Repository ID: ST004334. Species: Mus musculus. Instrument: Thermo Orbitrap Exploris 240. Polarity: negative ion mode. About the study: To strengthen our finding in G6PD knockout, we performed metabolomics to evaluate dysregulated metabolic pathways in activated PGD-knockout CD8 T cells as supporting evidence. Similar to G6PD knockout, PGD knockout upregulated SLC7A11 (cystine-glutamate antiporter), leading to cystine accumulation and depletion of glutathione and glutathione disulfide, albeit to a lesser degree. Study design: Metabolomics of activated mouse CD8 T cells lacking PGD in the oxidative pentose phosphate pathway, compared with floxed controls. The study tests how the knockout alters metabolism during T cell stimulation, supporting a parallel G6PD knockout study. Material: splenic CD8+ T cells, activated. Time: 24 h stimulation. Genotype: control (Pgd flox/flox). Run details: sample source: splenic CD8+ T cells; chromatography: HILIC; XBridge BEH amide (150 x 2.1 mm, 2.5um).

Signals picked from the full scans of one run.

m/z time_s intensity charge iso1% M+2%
297.973 637 1.3e5 - - -
233.103 637 6.7e4 - - -
340.018 637 6.3e4 - - -
217.108 637 4.1e4 - - -
343.006 637 3.7e4 - - -
376.967 637 3.4e4 - - -
95.980 637 3.2e4 - - -
246.003 637 3.2e4 - - -
327.064 637 2.9e4 - - -
269.964 638 4.8e4 - - -
127.076 638 3.4e4 - - -
229.972 638 2.8e4 - - -
211.002 640 9.9e4 1 9 -
202.049 640 3.6e4 - - -
165.019 642 2.0e5 - - -
198.075 642 5.5e4 - - -
320.056 644 1.3e5 - - -
149.046 645 5.4e4 - - -
181.010 647 7.1e4 - - -
195.906 648 4.8e4 - - -
100.986 648 4.1e4 - - -
208.935 648 3.7e4 - - -
204.971 650 8.2e4 - - -
236.953 650 4.7e4 - - -
232.925 650 3.6e4 - - -
164.978 650 3.5e4 - - -
174.955 650 3.0e4 - - -
272.883 650 2.9e4 - - -
172.958 651 5.2e5 - - -
196.995 651 1.9e5 1 2 5
188.940 651 1.6e5 - - -
228.932 651 7.4e4 - - -
204.913 651 5.9e4 - - -
173.958 651 4.7e4 - - -
232.979 651 3.0e4 - - -
162.960 651 2.8e4 - - -
194.906 653 3.5e5 - - -
154.948 653 8.3e4 - - -
176.984 653 3.9e4 - - -
270.943 653 3.7e4 - - -
221.031 653 3.5e4 - - -
173.082 654 9.6e4 1 6 -
134.865 654 9.5e4 - - -
265.082 654 8.6e4 1 10 -
246.981 654 2.7e4 - - -
113.025 656 1.8e5 - - -
71.014 657 2.2e5 - - -
125.900 657 2.1e5 - - -
163.052 659 1.1e5 - - -
119.035 660 5.5e5 - - -
103.031 660 8.4e4 - - -
245.002 660 3.2e4 - - -
235.020 660 2.9e4 - - -
309.040 660 2.7e4 - - -
115.031 661 2.9e5 - - -
145.042 661 2.5e5 - - -
189.077 661 1.4e5 1 8 -
73.021 661 1.4e5 - - -
278.981 662 7.2e4 - - -
203.054 662 6.1e4 - - -
136.863 662 3.1e4 - - -
142.996 663 5.2e4 - - -
83.014 663 5.0e4 - - -
145.062 663 3.7e4 - - -
143.024 663 3.4e4 - - -
263.075 663 3.1e4 - - -
371.135 664 2.3e5 1 12 5
171.139 664 2.0e5 - - -
121.042 664 6.3e4 - - -
223.020 664 6.0e4 - - -
285.045 664 5.6e4 - - -
370.139 664 5.0e4 - - -
181.084 664 2.8e4 - - -
368.123 665 4.9e5 1 15 54
87.045 665 1.2e5 - - -
182.066 665 1.2e5 - - -
113.026 665 5.3e4 - - -
145.042 666 5.1e5 - - -
132.868 666 1.7e5 - - -
181.078 666 1.4e5 - - -
133.042 666 1.2e5 - - -
179.039 666 8.4e4 - - -
76.970 666 8.0e4 - - -
215.025 666 3.1e4 - - -
83.025 666 2.7e4 - - -
85.029 667 2.5e5 - - -
157.123 667 1.0e5 - - -
376.073 667 8.5e4 - - -
304.071 667 3.2e4 - - -
370.130 669 1.0e5 - - -
296.135 669 9.7e4 1 17 -
463.092 669 4.7e4 - - -
145.051 669 4.4e4 - - -
298.142 669 3.0e4 - - -
73.021 670 4.6e5 1 3 -
253.057 670 6.9e4 - - -
151.052 670 6.5e4 - - -
129.092 670 3.8e4 - - -
101.027 670 3.8e4 - - -
315.093 670 3.3e4 - - -
183.027 670 2.9e4 - - -
153.017 671 2.9e5 - - -
133.042 671 1.6e5 - - -
179.049 672 1.0e5 - - -
308.099 672 9.5e4 - - -
259.130 672 4.5e4 - - -
114.936 672 4.4e4 - - -
89.022 672 4.3e4 - - -
378.079 672 3.0e4 - - -
310.106 672 2.8e4 - - -
73.029 673 2.5e5 - - -
179.050 673 2.4e5 - - -
360.128 673 4.3e4 - - -
283.041 673 3.7e4 - - -
245.028 673 3.6e4 - - -
239.069 673 3.5e4 - - -
72.017 674 2.5e5 - - -
133.042 674 2.4e5 - - -
114.056 674 1.9e5 - - -
361.132 674 1.5e5 1 15 25
241.092 674 9.1e4 - - -
323.074 674 8.9e4 - - -
127.001 674 3.0e4 - - -
85.029 676 4.6e5 - - -
83.014 676 1.5e5 - - -
101.027 676 6.6e4 - - -
323.087 676 5.7e4 - - -
163.061 676 5.1e4 - - -
403.082 676 3.8e4 - - -
171.027 676 3.4e4 - - -
95.014 677 2.4e5 1 5 -
227.068 677 7.9e4 - - -
330.040 677 6.5e4 - - -
290.088 677 3.9e4 - - -
145.040 677 3.4e4 - - -
136.863 677 3.3e4 - - -
381.100 678 2.0e5 - - -
75.009 678 9.3e4 - - -
281.070 678 4.5e4 - - -
244.067 678 3.9e4 - - -
179.084 678 2.7e4 - - -
102.028 679 5.2e5 1 7 -
261.059 679 3.4e5 1 9 27
125.024 679 3.0e5 - - -
201.038 679 2.4e5 1 9 13
227.691 679 2.3e5 - - -
299.098 679 2.1e5 1 12 26
269.088 679 1.8e5 - - -
156.991 679 1.1e5 - - -
72.993 679 1.1e5 - - -
179.066 679 6.9e4 - - -
127.031 679 6.5e4 - - -
301.052 679 4.0e4 - - -
143.039 679 3.5e4 - - -
81.035 679 3.2e4 - - -
175.073 679 2.8e4 - - -
202.079 681 3.2e5 1 14 -
225.062 681 2.9e5 1 12 -
133.042 681 2.8e5 - - -
86.033 681 7.5e4 - - -
155.024 681 5.5e4 - - -
107.035 681 5.4e4 - - -
161.041 681 5.2e4 - - -
243.055 681 3.7e4 - - -
143.031 681 3.3e4 - - -
158.939 681 3.0e4 - - -
85.029 682 5.3e5 - - -
162.049 682 3.8e5 1 17 17
73.029 682 2.9e5 1 12 -
321.080 682 2.4e5 1 13 -
183.067 682 1.3e5 - - -
383.107 682 1.2e5 1 13 17
347.058 682 9.8e4 1 10 -
71.015 682 5.1e4 - - -
443.128 682 4.4e4 - - -
113.028 682 4.0e4 - - -
166.996 682 3.9e4 - - -
243.049 682 3.2e4 - - -
349.065 682 3.1e4 - - -
243.088 682 3.0e4 - - -
303.029 682 3.0e4 - - -
72.017 684 2.9e5 1 10 5
244.059 684 1.3e5 - - -
441.122 684 9.5e4 1 20 -
71.015 684 7.1e4 - - -
271.095 684 6.0e4 - - -
97.020 684 5.9e4 - - -
113.027 684 5.5e4 - - -
359.133 684 5.1e4 - - -
161.050 684 4.6e4 - - -
248.999 684 3.8e4 - - -
103.040 684 3.5e4 - - -
182.064 684 3.1e4 - - -
179.062 685 3.0e5 - - -
175.025 685 3.0e5 1 9 -
115.040 685 2.0e5 - - -
132.038 685 1.9e5 - - -
179.064 685 1.5e5 - - -
97.029 685 8.5e4 1 14 -
179.067 685 7.3e4 - - -
